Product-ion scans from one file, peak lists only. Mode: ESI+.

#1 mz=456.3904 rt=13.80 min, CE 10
DOMINANT [> 50 %] | 280.0970, 280.1543
INTERMEDIATE [15–50 %] | 74.9921, 100.8962, 106.0903, 122.0812, 133.8873, 159.8071, 178.2283, 262.1435, 280.1275, 281.1013, 345.2398, 401.2018

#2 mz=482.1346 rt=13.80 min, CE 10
DOMINANT [> 50 %] | 459.1178
INTERMEDIATE [15–50 %] | 477.1285
MINOR [≤ 15 %] | 82.9027, 116.0549, 178.2251, 299.3123, 388.2806, 399.0979, 408.1726, 417.4526, 440.1072, 441.1072, 459.1490, 482.1321

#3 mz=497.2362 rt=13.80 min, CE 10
DOMINANT [> 50 %] | 497.2352
MINOR [≤ 15 %] | 51.9647, 78.0327, 86.8779, 119.8374, 175.1787, 200.0981, 226.1367, 295.1012, 343.2482, 425.0699, 456.0813, 456.5525, 458.8052

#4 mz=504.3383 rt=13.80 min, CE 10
DOMINANT [> 50 %] | 504.3376
INTERMEDIATE [15–50 %] | 459.2796
MINOR [≤ 15 %] | 79.0693, 105.9329, 108.8769, 131.1653, 291.6786, 336.9821, 337.8468, 369.9647, 418.0440, 475.0764

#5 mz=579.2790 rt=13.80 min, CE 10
DOMINANT [> 50 %] | 579.2780
MINOR [≤ 15 %] | 88.9957, 94.9751, 106.9102, 199.9317, 233.1680, 394.2257, 460.2191, 485.0806, 517.2770, 530.1512, 555.7134

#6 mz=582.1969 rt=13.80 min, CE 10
DOMINANT [> 50 %] | 582.1957
MINOR [≤ 15 %] | 68.9821, 82.9554, 178.2248, 308.7552, 390.6626, 406.1647, 445.8607, 516.5864, 522.8075, 541.1545

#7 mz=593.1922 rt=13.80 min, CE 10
DOMINANT [> 50 %] | 593.1914
MINOR [≤ 15 %] | 67.9312, 96.9757, 139.8398, 170.0210, 265.1410, 280.1183, 282.7108, 331.8295, 345.8058, 418.1473, 435.1907, 483.0654, 538.6575

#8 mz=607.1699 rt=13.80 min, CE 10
DOMINANT [> 50 %] | 607.1697
MINOR [≤ 15 %] | 50.9123, 86.0745, 132.8662, 178.2260, 213.1231, 311.0398, 390.4755, 395.2659, 403.9406, 468.8919, 545.9677, 548.8432, 579.1753

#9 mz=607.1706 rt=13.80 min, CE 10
DOMINANT [> 50 %] | 607.1696
MINOR [≤ 15 %] | 62.0482, 102.1217, 155.0925, 213.1230, 217.2666, 258.8796, 264.8908, 395.2632, 471.4457, 501.1463, 579.1729, 601.8077

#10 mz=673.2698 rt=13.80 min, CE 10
DOMINANT [> 50 %] | 673.2655
MINOR [≤ 15 %] | 497.2351

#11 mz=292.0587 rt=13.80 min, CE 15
DOMINANT [> 50 %] | 292.0589
INTERMEDIATE [15–50 %] | 186.0181
MINOR [≤ 15 %] | 129.0302, 168.1008

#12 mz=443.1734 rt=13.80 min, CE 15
DOMINANT [> 50 %] | 443.1733
MINOR [≤ 15 %] | 152.0132, 265.0550, 266.0800, 266.1076, 267.0855, 267.1222, 267.1570, 285.1005, 327.1110, 327.1956, 328.1852, 383.1010, 414.1964

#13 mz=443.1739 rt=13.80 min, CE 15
DOMINANT [> 50 %] | 443.1730
INTERMEDIATE [15–50 %] | 285.1015
MINOR [≤ 15 %] | 93.9759, 108.9760, 128.8273, 161.8031, 178.2258, 222.7865, 266.0809, 267.0876, 267.1202, 267.1575, 327.1115, 383.1010

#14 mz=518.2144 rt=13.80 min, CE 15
DOMINANT [> 50 %] | 518.2138
MINOR [≤ 15 %] | 65.9499, 74.0470, 107.8713, 115.0135, 136.1507, 324.1708, 337.8135, 342.1826, 372.3728, 388.6916, 470.0809, 504.4409

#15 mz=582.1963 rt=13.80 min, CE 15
DOMINANT [> 50 %] | 406.1641, 582.1959
MINOR [≤ 15 %] | 124.1248, 163.2021, 175.9744, 249.9438, 261.2294, 268.8332, 284.8141, 395.0299, 458.4644, 499.5392, 541.1545, 559.1624

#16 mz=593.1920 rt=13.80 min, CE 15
DOMINANT [> 50 %] | 593.1909
MINOR [≤ 15 %] | 80.0103, 112.8467, 176.0824, 330.2822, 341.0539, 439.1528, 458.2560, 517.1744, 532.1973, 534.9988, 549.2001, 565.0721, 575.1807

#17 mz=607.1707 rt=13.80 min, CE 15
DOMINANT [> 50 %] | 607.1700
INTERMEDIATE [15–50 %] | 213.1235, 395.2655, 459.1328, 501.1432, 579.1746
MINOR [≤ 15 %] | 354.1662, 441.1221, 455.9250, 484.0643, 519.1541, 540.7877, 561.1638, 597.1843

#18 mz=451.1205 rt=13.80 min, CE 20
DOMINANT [> 50 %] | 451.1217
INTERMEDIATE [15–50 %] | 405.1156
MINOR [≤ 15 %] | 136.9495, 153.9987, 215.9212, 251.0165, 275.0898, 275.1259, 275.1403, 275.1619, 286.9773, 367.9735, 389.0164, 389.1206

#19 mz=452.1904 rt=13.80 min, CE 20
DOMINANT [> 50 %] | 452.1914
INTERMEDIATE [15–50 %] | 276.1596, 434.2401
MINOR [≤ 15 %] | 112.0747, 145.1225, 163.1323, 220.1082, 239.1478, 275.1504, 276.1233, 277.1411, 303.1462, 331.1297, 406.1199

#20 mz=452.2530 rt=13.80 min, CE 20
DOMINANT [> 50 %] | 434.2405
INTERMEDIATE [15–50 %] | 275.1509, 303.1468, 331.1290
MINOR [≤ 15 %] | 163.1336, 178.2287, 220.1086, 276.1232, 276.1603, 313.1183, 321.1570, 336.0535, 406.1206, 452.2498

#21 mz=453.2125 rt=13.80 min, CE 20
DOMINANT [> 50 %] | 453.2098
MINOR [≤ 15 %] | 84.9609, 119.0145, 141.8414, 196.1776, 221.9956, 222.0157, 259.1455, 277.1412, 277.1552, 301.3032, 304.1478, 435.2420, 447.3639

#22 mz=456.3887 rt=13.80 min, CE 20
DOMINANT [> 50 %] | 280.0969
INTERMEDIATE [15–50 %] | 262.1437, 280.1544
MINOR [≤ 15 %] | 110.0713, 194.2213, 195.0764, 203.1070, 269.1606, 281.0785, 281.1008, 325.1506, 353.1610, 381.1562, 385.1097

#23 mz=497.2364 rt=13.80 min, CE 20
DOMINANT [> 50 %] | 497.2364
MINOR [≤ 15 %] | 188.0354, 292.8606, 293.7704, 321.1676, 339.0732, 341.0684, 359.8306, 404.8794, 413.7893, 439.0670, 462.4831, 465.8792, 473.9676

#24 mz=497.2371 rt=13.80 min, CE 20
DOMINANT [> 50 %] | 497.2354
MINOR [≤ 15 %] | 81.1060, 100.0490, 106.9708, 114.0659, 133.8941, 187.8061, 219.1812, 224.7775, 271.3237, 321.0970, 321.1669, 326.0152, 458.9334

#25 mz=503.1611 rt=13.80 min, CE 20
DOMINANT [> 50 %] | 327.1264, 503.1588
MINOR [≤ 15 %] | 81.8868, 133.1426, 275.1308, 294.2241, 299.0623, 334.9172, 339.1887, 344.9077, 356.9933, 415.0382, 448.2720, 491.9121

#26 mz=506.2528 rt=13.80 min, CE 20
DOMINANT [> 50 %] | 506.2533
MINOR [≤ 15 %] | 53.9339, 70.9001, 140.8163, 144.1016, 203.0480, 204.1227, 216.2423, 294.0670, 312.0769, 322.2118, 330.0875, 338.3618, 373.8098

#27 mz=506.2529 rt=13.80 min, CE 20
DOMINANT [> 50 %] | 506.2531
MINOR [≤ 15 %] | 69.8855, 144.1020, 203.0490, 204.1229, 229.8721, 298.7548, 312.0769, 317.1474, 330.1310, 403.0858, 440.1215, 464.2648, 493.0135

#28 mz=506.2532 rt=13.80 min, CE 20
DOMINANT [> 50 %] | 506.2533
MINOR [≤ 15 %] | 59.9124, 113.0638, 121.1232, 144.1021, 191.0704, 203.0487, 204.1046, 204.1228, 242.0472, 294.0692, 330.1282, 404.7908, 407.2838

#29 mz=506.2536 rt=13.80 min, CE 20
DOMINANT [> 50 %] | 506.2539
MINOR [≤ 15 %] | 70.0687, 79.9343, 81.0321, 98.8657, 137.0927, 144.1020, 178.2255, 185.0145, 203.0490, 284.0032, 330.0860, 330.1292, 353.3051

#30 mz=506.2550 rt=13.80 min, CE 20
DOMINANT [> 50 %] | 506.2536
MINOR [≤ 15 %] | 144.1020, 178.2247, 203.0487, 204.1234, 266.2162, 273.9956, 294.0663, 298.2981, 312.0771, 330.0868, 334.9369, 372.0998, 395.4240

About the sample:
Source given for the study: Homo sapiens
Data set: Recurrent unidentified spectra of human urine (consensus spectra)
